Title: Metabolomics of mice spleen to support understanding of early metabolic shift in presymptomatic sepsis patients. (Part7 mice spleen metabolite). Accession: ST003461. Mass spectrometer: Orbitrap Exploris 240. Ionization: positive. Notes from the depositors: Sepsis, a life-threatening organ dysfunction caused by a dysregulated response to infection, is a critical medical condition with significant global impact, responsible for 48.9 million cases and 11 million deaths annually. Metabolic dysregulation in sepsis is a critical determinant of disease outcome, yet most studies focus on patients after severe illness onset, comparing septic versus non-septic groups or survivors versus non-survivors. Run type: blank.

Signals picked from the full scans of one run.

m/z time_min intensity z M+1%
187.096 13.42 5.4e4 - -
267.231 13.42 5.3e4 - -
313.178 13.42 4.9e4 - -
133.959 13.42 4.9e4 - -
452.395 13.43 2.2e5 1 24
109.065 13.43 8.5e4 - -
154.123 13.43 7.1e4 - -
88.087 13.43 6.9e4 - -
328.012 13.43 6.7e4 - -
397.271 13.43 6.0e4 - -
87.077 13.44 2.3e5 - -
439.379 13.44 7.1e4 - -
97.101 13.44 7.1e4 - -
229.143 13.44 6.4e4 - -
601.374 13.44 6.1e4 - -
470.812 13.45 8.5e4 - -
168.102 13.45 6.8e4 - -
309.241 13.45 6.7e4 - -
591.496 13.45 4.6e4 - -
237.148 13.46 6.4e4 - -
158.962 13.46 6.2e4 - -
215.126 13.46 6.0e4 - -
467.301 13.46 5.9e4 - -
265.104 13.46 4.5e4 - -
319.284 13.47 7.0e4 - -
448.350 13.47 6.9e4 - -
177.112 13.47 4.7e4 - -
183.174 13.48 7.7e4 - -
85.101 13.48 7.1e4 - -
114.055 13.48 6.4e4 - -
337.932 13.48 4.6e4 - -
135.969 13.49 6.5e4 - -
148.973 13.49 5.6e4 - -
121.954 13.49 4.8e4 - -
568.442 13.50 9.2e4 - -
701.410 13.50 6.4e4 - -
348.311 13.50 5.8e4 - -
129.048 13.50 5.8e4 - -
206.988 13.52 7.3e4 - -
287.269 13.52 7.2e4 - -
